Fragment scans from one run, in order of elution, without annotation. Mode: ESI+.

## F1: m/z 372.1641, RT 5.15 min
327.1054 100
295.0779 11
285.0943 11
208.0457 41
182.0295 22
166.0345 19
149.0443 7
144.0675 7
140.0185 34
73.0301 7

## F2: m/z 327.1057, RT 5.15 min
327.1054 64
295.0787 30
285.0942 39
208.0456 85
182.0296 43
176.0401 8
166.0345 59
144.0674 13
140.0184 100
108.0464 8

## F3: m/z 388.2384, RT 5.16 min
388.2382 100
293.1422 9
167.1090 18
149.0983 12
131.0875 8
121.1031 41
107.0874 7
93.0718 10
85.0303 12
60.0825 9

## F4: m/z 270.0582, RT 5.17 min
270.0579 100
204.0798 10
160.0894 13
156.0135 96
147.0812 13
115.0522 14
108.0463 67
93.0592 21
92.0514 20
68.0512 13

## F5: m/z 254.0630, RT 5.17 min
254.0629 100
188.0845 15
160.0893 14
156.0136 98
147.0811 15
108.0463 69
99.0572 25
93.0592 22
92.0513 21
68.0512 13

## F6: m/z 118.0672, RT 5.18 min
118.0669 23
95.0511 5
72.0826 100
55.0559 11
53.0402 8

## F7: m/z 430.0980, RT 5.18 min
430.0967 5
254.0629 100
188.0846 4
156.0135 38
147.0811 5
108.0463 24
99.0572 19
93.0592 7
92.0513 7
68.0511 5

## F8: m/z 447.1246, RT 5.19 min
430.0976 32
254.0629 100
160.0888 5
156.0136 42
147.0811 4
108.0463 24
99.0572 18
93.0589 5
92.0512 7
68.0512 4

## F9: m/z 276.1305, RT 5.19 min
276.1302 100
258.1183 10
230.1247 11
212.1134 18
154.1249 11
132.0133 11
97.0126 10
93.0718 11
86.0078 9
56.0512 9

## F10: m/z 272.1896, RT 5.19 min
272.1894 75
213.1151 15
111.0822 4
85.0303 100
83.0873 8
60.0825 8

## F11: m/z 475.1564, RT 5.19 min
475.1565 20
430.0973 35
254.0629 100
188.0850 5
156.0135 42
147.0813 4
141.0677 4
108.0462 21
99.0572 20
93.0593 5

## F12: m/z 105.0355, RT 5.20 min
105.0354 100
95.0510 43
81.0352 4
77.0402 2
67.9686 3
59.0699 2
55.0193 3
53.0402 72
51.0245 5

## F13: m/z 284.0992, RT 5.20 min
284.0984 5
267.9822 2
220.0999 39
209.0660 18
202.0889 4
145.0669 85
117.0718 100
115.0562 7
91.0559 3

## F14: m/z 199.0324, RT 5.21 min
176.0160 35
158.0052 36
155.0725 26
135.0826 8
125.0045 100
106.9939 36
100.0776 8
97.0095 22
74.0982 26
72.0826 8

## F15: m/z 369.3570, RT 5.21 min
369.3567 100
161.1349 17
147.1189 23
135.1189 13
130.0670 10
109.1031 16
107.0875 9
95.0874 20
81.0717 18
67.0560 9

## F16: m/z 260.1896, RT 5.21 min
260.1894 54
201.1150 12
144.1040 2
99.0823 3
85.0303 100
60.0825 11

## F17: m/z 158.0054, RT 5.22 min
148.0207 8
130.0100 2
125.0045 100
120.0257 3
112.1141 4
112.0776 3
106.9939 25
97.0095 44
78.9988 12
55.9360 3

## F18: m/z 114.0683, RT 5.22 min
114.0682 100
104.0839 3
91.0593 10
90.9497 3
86.0731 12
73.0485 3
72.9389 5
70.0668 2
69.0716 13
68.0512 8

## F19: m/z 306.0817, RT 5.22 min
306.0814 100
242.0820 58
219.0224 6
167.1087 3
152.0341 13
87.0344 8
86.0335 17
85.0302 40
69.0716 3
60.0824 6

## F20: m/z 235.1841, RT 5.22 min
235.1849 28
200.1035 2
160.0626 4
132.0677 3
102.0569 11
86.0983 100
58.0668 3
56.0511 4

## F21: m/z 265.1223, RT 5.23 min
265.1219 8
248.0950 6
147.0786 11
136.0777 13
130.0519 100
129.0678 12
91.0561 26
85.0302 8
84.0462 34
83.0622 5

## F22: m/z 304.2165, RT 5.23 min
304.2161 88
245.1416 3
145.0516 6
125.0980 5
103.0409 4
97.1030 3
85.0303 100
83.0873 3
60.0825 11
55.0559 4

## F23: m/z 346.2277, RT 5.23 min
346.2270 100
302.0238 23
287.1527 5
203.1306 23
139.1138 14
121.1032 7
112.1014 24
85.0302 75
70.0669 9
60.0825 11

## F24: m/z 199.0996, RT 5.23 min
176.0159 37
158.0051 39
155.0725 77
139.0774 18
135.0824 20
125.0045 100
106.9939 36
97.0095 23
74.0982 26
71.0509 20

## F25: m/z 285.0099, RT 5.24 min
285.0093 9
267.9827 100
239.0028 5
225.9716 65
221.1031 7
146.0704 12
143.0750 16
118.0751 10
117.0716 6
117.0592 31

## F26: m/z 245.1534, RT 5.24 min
245.1538 7
147.0785 33
130.0518 100
129.0678 32
116.1089 12
101.0728 8
99.0823 8
84.0462 39
83.0622 15
71.0873 12

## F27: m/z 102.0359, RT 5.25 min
88.0250 5
87.0696 8
85.0302 100
84.0462 11
79.0197 7
74.0618 6
60.0460 11
57.0351 13
56.9664 14
56.0511 7

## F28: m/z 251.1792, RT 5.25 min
251.1789 73
164.1096 4
148.0779 5
130.0882 20
120.0827 8
88.0775 21
86.0983 100
74.0618 4
60.0460 3
58.0668 6

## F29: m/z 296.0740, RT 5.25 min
296.0741 100
198.0247 23
188.0845 12
160.0893 9
136.0777 15
134.0621 40
108.0463 21
99.0571 6
93.0354 11
65.0403 15

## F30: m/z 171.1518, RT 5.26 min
171.1515 96
148.9792 29
148.0205 100
130.0099 36
120.0255 40
97.0094 78
89.0728 66
83.0874 17
78.9987 15
72.0461 55

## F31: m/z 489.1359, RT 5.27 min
472.1087 35
454.0970 6
296.0739 100
198.0245 20
194.0413 5
188.0843 9
136.0777 12
134.0620 23
108.0463 11
65.0404 5

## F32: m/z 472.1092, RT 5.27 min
296.0741 100
198.0247 17
188.0845 7
160.0893 5
136.0776 9
134.0620 22
108.0463 10
99.0571 4
93.0353 5
65.0403 7

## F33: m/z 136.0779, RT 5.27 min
136.0777 28
91.0561 100

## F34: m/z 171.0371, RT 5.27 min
148.9791 16
148.0206 100
130.0099 35
120.0254 42
97.0095 91
89.0728 77
83.0874 18
78.9987 15
72.0462 65
55.0559 15

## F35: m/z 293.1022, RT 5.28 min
293.1022 49
160.0627 100
132.0675 70
114.0567 14
102.0569 6
88.0412 10
86.0618 17
74.0618 11
60.0460 5
56.0511 4

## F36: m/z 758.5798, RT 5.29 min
758.5792 55
184.0760 100
125.0018 24
104.1088 2
98.9861 3
86.0983 38
71.0746 4
60.0824 8

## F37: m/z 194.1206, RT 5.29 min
194.1203 100
170.9756 3
141.9728 4
138.0684 6
135.0460 67
109.9603 2
107.0511 7
82.9348 1
59.0745 2
58.0668 20

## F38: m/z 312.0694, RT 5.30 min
312.0691 100
294.0577 13
198.0247 26
161.0858 12
136.0777 12
134.0620 50
119.0747 13
108.0463 26
93.0354 17
65.0403 22

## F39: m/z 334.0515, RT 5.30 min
334.0512 100
319.0811 3
318.0727 2
242.0852 2
176.0733 3
170.0623 2
141.0204 2
130.0671 39
122.0290 2
85.0302 6

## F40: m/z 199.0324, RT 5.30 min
176.0160 38
158.0051 37
148.0206 8
128.9528 7
125.0045 100
106.9939 33
100.0776 7
97.0095 23
78.9988 9
74.0982 25

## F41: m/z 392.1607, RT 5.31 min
392.1590 4
357.1236 6
216.1272 5
199.0993 62
181.0883 83
163.0777 100
135.0823 29
107.0875 22
85.0301 4
79.0562 4

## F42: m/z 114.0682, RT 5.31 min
114.0681 100
104.0838 3
91.0592 12
90.9496 2
86.0731 11
86.0620 2
73.0485 3
72.9389 4
69.0717 2
68.0512 9

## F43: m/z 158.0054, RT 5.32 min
148.0206 9
130.0102 3
125.0045 100
120.0254 2
112.1139 4
112.0774 2
106.9939 25
97.0095 39
86.0983 7
78.9988 11

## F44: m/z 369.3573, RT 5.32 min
369.3566 100
161.1348 17
147.1190 22
135.1188 14
109.1031 19
105.0718 9
95.0874 20
93.0718 9
81.0717 18
67.0560 12

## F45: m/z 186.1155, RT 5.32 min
186.1152 63
140.1452 8
140.1090 100
122.0985 6
86.0983 8
84.0826 15
81.0716 8
72.0462 14
70.0305 9
69.0716 10

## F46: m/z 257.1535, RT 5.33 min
257.1531 45
240.1263 15
147.0785 31
130.0519 100
129.0678 23
128.1089 12
111.0824 19
84.0462 44
83.0873 22
55.0559 16

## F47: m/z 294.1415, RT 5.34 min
176.0402 100
161.0664 39
160.0629 33
158.0293 65
132.0135 88
112.0236 29
88.0413 31
86.9918 79
86.0078 47
72.0462 76

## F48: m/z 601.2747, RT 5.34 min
601.2739 100
301.1580 5
301.1222 12
299.1434 8
285.1272 21
267.1173 5
255.1162 49
227.1211 14
225.1055 9
224.1106 11

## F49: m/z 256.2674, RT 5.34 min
256.2670 48
240.1265 15
147.0785 32
130.0519 100
129.0679 25
128.1090 12
111.0823 20
84.0462 43
83.0873 23
55.0559 18

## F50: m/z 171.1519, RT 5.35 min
171.1517 100
148.9792 35
148.0206 99
130.0099 43
120.0256 47
97.0095 91
89.0728 65
83.0874 17
78.9989 18
72.0461 61

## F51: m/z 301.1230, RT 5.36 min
301.1205 100
283.1117 51
255.1163 12
241.1006 42
240.0925 7
229.1004 9
226.0766 17
225.0694 4
213.1053 7
116.0725 5

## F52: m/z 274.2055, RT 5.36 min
274.2049 56
215.1310 12
144.1041 2
85.1031 8
85.0303 100
60.0825 8

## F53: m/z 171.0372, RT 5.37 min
148.9792 16
148.0206 100
130.0099 36
120.0255 41
97.0095 81
89.0728 66
83.0873 16
78.9989 12
72.0461 55
55.0559 12

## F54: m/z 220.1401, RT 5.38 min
203.1128 100
174.0578 13
144.0465 22
143.1087 24
125.0980 78
120.0827 18
97.1031 61
83.0874 22
61.0123 28
55.0559 37

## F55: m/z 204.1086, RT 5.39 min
204.1081 100
187.0814 94
158.1022 35
115.0594 19
100.1140 85
86.9917 23
81.0717 41
60.0460 26
58.9967 30
55.0559 19

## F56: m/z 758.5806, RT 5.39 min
758.5793 60
184.0761 100
125.0018 24
104.1091 2
98.9861 3
86.0983 38
71.0747 4
60.0825 9

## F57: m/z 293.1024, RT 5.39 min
293.1022 43
160.0627 100
132.0675 76
114.0570 14
102.0569 6
88.0411 7
86.0619 16
74.0618 10
60.0461 3
56.0512 5

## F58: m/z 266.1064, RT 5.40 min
266.1048 4
248.0951 15
220.0998 17
202.0891 26
166.0886 22
130.0518 7
120.0827 100
103.0561 5
101.0252 16
73.0301 4

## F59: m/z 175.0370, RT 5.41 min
175.0367 100
147.1146 13
130.0518 67
125.0045 13
88.0233 7
86.0618 16
72.0825 16
70.0667 8
62.9834 7
56.0511 5

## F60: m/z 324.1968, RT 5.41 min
279.1671 5
279.1379 80
262.1114 15
247.1112 7
144.0676 100
143.0837 12
136.0778 11
91.0558 15
84.0462 38
83.0621 5

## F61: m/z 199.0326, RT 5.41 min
176.0160 41
158.0051 38
148.0205 9
146.9633 6
125.0045 100
106.9938 35
100.0775 8
97.0094 24
78.9988 8
74.0982 27

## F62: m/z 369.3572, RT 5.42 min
369.3564 100
161.1347 17
147.1191 23
135.1187 11
119.0875 9
109.1031 18
105.0718 10
95.0874 17
81.0717 19
69.0716 9

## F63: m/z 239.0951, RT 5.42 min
239.0946 63
221.0840 15
193.0887 100
179.0728 95
175.0778 5
165.0570 11
147.0826 6
133.0668 6
105.0718 5
55.0195 5

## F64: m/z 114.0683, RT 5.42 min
114.0681 100
104.0836 3
91.0592 12
90.9495 2
86.0730 10
73.0486 4
72.9388 4
72.0460 2
69.0715 2
68.0512 8

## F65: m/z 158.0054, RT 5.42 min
148.0206 10
130.0099 3
125.0045 100
120.0253 4
112.1141 4
112.0775 2
106.9938 25
97.0095 48
78.9988 12
55.9360 3

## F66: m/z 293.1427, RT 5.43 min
293.1421 23
261.1158 9
197.0837 100
169.0884 7
160.0628 42
154.0646 10
151.0776 8
132.0675 32
114.0569 5
86.0619 8

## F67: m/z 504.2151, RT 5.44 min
504.2132 11
311.1533 14
293.1423 57
261.1159 4
197.0837 100
182.0602 5
169.0883 8
154.0646 9
153.0569 9
151.0775 10

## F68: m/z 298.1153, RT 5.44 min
298.1148 4
234.1158 52
209.0661 17
202.0891 10
174.0938 4
145.0669 79
117.0718 100
115.0561 7
91.0560 3
88.0411 2

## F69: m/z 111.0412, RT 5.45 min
106.0165 9
99.0152 6
97.0114 98
88.0060 100
87.0058 27
83.0623 14
83.0510 4
82.0545 5
79.0007 4
68.0512 12

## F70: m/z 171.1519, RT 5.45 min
171.1517 96
148.9792 31
148.0206 100
130.0099 36
120.0257 36
97.0095 77
89.0728 59
83.0873 18
78.9988 13
72.0462 55

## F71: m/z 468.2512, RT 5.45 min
275.1891 100
257.1784 40
239.1677 9
221.1568 79
203.1460 23
185.1353 12
175.1507 14
123.0825 13
119.0875 11
93.0718 14

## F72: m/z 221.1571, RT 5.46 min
221.1566 100
203.1460 48
175.1507 31
123.0825 30
119.0875 30
95.0874 28
93.0718 68
81.0717 31
79.0560 29
67.0560 26

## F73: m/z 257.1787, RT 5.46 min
257.1775 37
221.1567 100
203.1460 31
185.1351 19
175.1507 22
130.0519 31
123.0824 25
119.0876 24
93.0718 28
84.0462 16

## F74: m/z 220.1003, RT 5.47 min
220.1000 100
174.0939 82
156.0831 14
146.0986 15
130.0672 14
129.0720 12
120.0828 14
107.0512 12
105.0718 54
103.0562 10

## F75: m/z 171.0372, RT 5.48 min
148.9791 19
148.0206 100
130.0099 35
120.0256 38
97.0095 70
89.0728 60
83.0874 16
78.9988 13
72.0462 55
55.0559 10

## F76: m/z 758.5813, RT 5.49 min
758.5796 65
184.0761 100
125.0018 24
104.1090 3
98.9861 3
86.0983 39
71.0747 4
60.0825 9

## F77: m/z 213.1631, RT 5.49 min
213.1629 100
185.1675 33
168.1408 25
153.0564 16
140.1454 41
114.0935 13
100.0776 10
86.0983 51
72.0826 97
55.0559 11

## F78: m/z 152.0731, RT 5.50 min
152.0728 100
134.0623 2
111.0460 4
111.0223 3
110.0620 91
97.0114 5
92.0512 2
88.0061 6

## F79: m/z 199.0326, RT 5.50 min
176.0159 40
158.0051 42
148.0206 9
135.0826 7
125.0045 100
106.9938 36
100.0775 8
97.0095 24
78.9988 7
74.0982 26

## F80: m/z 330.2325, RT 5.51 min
330.2320 100
271.1569 3
144.1040 4
127.1137 27
109.1031 61
85.0302 33
83.0874 3
81.0717 3
67.0560 32
60.0825 12

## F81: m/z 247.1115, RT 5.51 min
229.1010 10
205.1001 25
201.1051 82
188.0733 98
187.0889 12
170.0622 14
159.0940 100
146.0621 38
132.0828 18
130.0671 37

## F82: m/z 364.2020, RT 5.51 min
311.1530 34
293.1436 9
153.1296 99
141.0205 22
137.1347 8
135.1188 100
107.0875 81
95.0874 27
93.0717 41
85.0303 12

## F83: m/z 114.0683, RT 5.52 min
114.0682 100
104.0838 2
91.0592 16
91.0031 2
86.0731 10
86.0619 2
73.0486 4
72.9389 3
72.0462 1
68.0512 8

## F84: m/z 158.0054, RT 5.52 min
148.0207 10
130.0673 2
130.0099 4
125.0045 100
120.0255 3
112.1139 4
106.9938 24
97.0095 42
78.9988 10
55.9360 2

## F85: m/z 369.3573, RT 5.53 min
369.3566 100
161.1348 17
147.1190 22
135.1189 13
109.1031 18
105.0718 11
95.0874 19
83.0874 9
81.0717 19
69.0716 10

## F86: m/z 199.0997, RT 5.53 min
181.0884 57
176.0159 38
158.0051 41
153.0932 45
146.9635 15
135.0824 29
125.0045 100
106.9939 34
97.0095 22
74.0982 25

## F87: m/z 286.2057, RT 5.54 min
286.2052 60
227.1308 7
144.1038 2
125.0979 2
97.1030 3
85.0303 100
67.8847 2
60.0825 11
55.0558 3

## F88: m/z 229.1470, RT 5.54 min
229.1466 100
175.1143 17
165.1298 31
157.1036 12
147.1190 63
123.1188 16
119.0875 13
105.0718 14
91.0561 12
81.0717 26

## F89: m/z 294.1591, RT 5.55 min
277.1321 15
259.1214 16
191.0942 41
173.0834 41
160.0628 3
155.0725 27
120.0827 5
105.0566 27
87.0459 94
69.0353 100

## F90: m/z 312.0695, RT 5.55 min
312.0692 100
214.0198 19
160.0892 8
150.0571 19
123.1188 22
108.0463 15
94.0670 19
85.0303 67
67.0560 8
60.0825 8

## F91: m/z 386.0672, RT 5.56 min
386.0669 100
322.1045 6
307.0805 8
185.0547 21
156.0678 14
154.0520 11
138.0570 31
126.0570 40
110.0620 18
108.0462 4

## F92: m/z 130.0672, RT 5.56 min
130.0671 100
120.0256 17
112.0775 2
103.0560 3
97.0095 47
84.0826 29
84.0462 24
78.9988 6
60.9880 1
56.0510 2

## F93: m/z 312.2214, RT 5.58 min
312.2211 92
253.1472 9
214.0197 13
150.0570 14
123.1188 26
108.0463 11
94.0671 12
85.0302 100
81.0717 10
60.0825 9

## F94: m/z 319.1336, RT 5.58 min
302.1063 100
301.1220 54
284.0952 10
283.1112 9
256.1002 58
255.1165 59
241.0995 11
228.1047 10
227.1209 9
200.1101 7

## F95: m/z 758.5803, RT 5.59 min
758.5793 64
184.0760 100
125.0018 23
104.1090 3
98.9861 3
86.0983 36
71.0746 4
60.0824 8

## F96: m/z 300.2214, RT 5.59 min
300.2210 76
241.1469 11
144.1041 3
139.1138 10
111.1188 7
85.0303 100
69.0716 13
60.0825 9

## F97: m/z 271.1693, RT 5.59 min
271.1697 27
147.0785 39
130.0518 100
129.0678 28
125.0981 25
101.0728 18
97.1030 16
84.0462 55
83.0622 14
55.0559 29

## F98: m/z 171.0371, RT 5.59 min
148.9793 19
148.0206 100
130.0099 38
120.0256 41
97.0095 97
89.0728 61
83.0873 19
78.9988 15
72.0461 60
55.0559 11

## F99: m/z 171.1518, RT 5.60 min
171.1516 89
148.9792 28
148.0206 100
130.0099 36
120.0256 38
97.0095 80
89.0728 64
83.0873 18
78.9988 15
72.0461 55

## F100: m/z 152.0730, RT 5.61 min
152.0728 100
134.0620 3
111.0459 3
111.0222 3
110.0620 88
97.0114 4
92.0513 2
88.0061 6

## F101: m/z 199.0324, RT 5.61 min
176.0159 36
158.0051 37
148.0206 9
146.9636 5
125.0045 100
106.9939 34
100.0776 6
97.0095 21
78.9988 9
74.0982 22

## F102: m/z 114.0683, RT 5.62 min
114.0681 100
104.0837 2
91.0592 15
86.0731 11
86.0617 2
73.0485 5
72.9389 3
72.0463 2
69.0716 2
68.0512 7

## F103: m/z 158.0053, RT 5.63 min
148.0206 10
130.0675 2
130.0097 4
125.0045 100
120.0255 4
112.1139 3
112.0777 2
106.9939 23
97.0095 43
78.9988 10

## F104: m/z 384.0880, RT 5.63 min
384.0874 19
200.0404 88
168.0680 4
154.0521 4
153.0806 23
152.0728 5
138.0570 100
122.0620 8
110.0618 2
107.0751 3

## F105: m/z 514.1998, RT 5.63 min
411.8006 2
321.1377 80
285.1170 3
275.1317 12
207.0681 100
195.0681 5
177.0565 12
159.0464 7
104.1093 3

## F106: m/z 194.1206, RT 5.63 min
194.1204 100
170.9754 4
149.0617 3
141.9724 5
138.0678 5
135.0461 65
109.9603 2
107.0511 9
82.9349 3
58.0668 20

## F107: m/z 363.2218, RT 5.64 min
363.2212 100
345.2117 48
327.1977 12
309.1883 20
267.1785 34
171.0827 27
163.1139 30
147.0825 25
121.0666 24
107.0877 13

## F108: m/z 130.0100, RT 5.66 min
120.0255 32
112.0776 2
97.0095 100
85.0667 3
84.0826 57
84.0462 45
78.9987 10
70.0668 2
60.9881 3
56.0511 3

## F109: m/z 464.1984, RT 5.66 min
464.1971 100
288.1633 62
203.0731 99
175.0778 7
171.0466 6
143.0513 7
137.0617 26
115.0561 5
112.0777 6
69.0716 6

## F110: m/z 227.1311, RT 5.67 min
227.1322 19
209.1202 47
191.1090 19
181.9534 18
149.0982 29
127.0406 16
121.1031 22
100.1139 19
81.0717 100
79.0561 17

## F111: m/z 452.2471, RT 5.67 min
452.2470 100
434.2369 3
184.0760 64
125.0018 17
104.1089 73
86.0982 37
81.0715 3
71.0746 3
67.0559 3
60.0825 10

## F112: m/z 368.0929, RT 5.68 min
368.0924 100
185.0540 5
184.0453 23
170.0833 3
152.0728 28
140.0724 8
138.0568 6
122.0620 26
92.0513 73
65.0403 9

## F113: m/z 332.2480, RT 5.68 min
332.2477 87
255.1623 2
153.1296 3
145.0517 5
144.1039 3
135.1188 3
103.0408 3
85.0302 100
69.0716 6
60.0825 10

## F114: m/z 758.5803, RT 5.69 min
758.5793 65
184.0760 100
125.0018 22
104.1088 3
98.9860 3
86.0983 38
71.0748 4
60.0824 8

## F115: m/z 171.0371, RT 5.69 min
148.9792 16
148.0206 100
130.0099 38
120.0255 44
97.0095 85
89.0728 56
83.0874 13
78.9988 18
72.0461 49
55.0559 13

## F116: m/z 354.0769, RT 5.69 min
354.0765 100
185.0548 12
170.0294 26
156.0676 5
138.0569 32
126.0569 45
110.0620 30
108.0464 5
80.0513 4
53.0402 5

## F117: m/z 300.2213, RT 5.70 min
300.2209 100
241.1469 13
139.1138 6
99.0460 71
85.0302 96
73.0302 2
71.0508 3
69.0715 6
60.0825 7
55.0559 2

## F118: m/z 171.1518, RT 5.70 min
171.1516 90
148.9791 27
148.0206 100
130.0099 43
120.0256 44
97.0095 83
89.0728 62
83.0873 18
78.9987 14
72.0461 50

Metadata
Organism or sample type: Homo sapiens
Study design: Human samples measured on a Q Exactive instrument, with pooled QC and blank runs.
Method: Q Exactive
Study: data grenoble-08-06-2020-blabla
Keywords: chu
MassIVE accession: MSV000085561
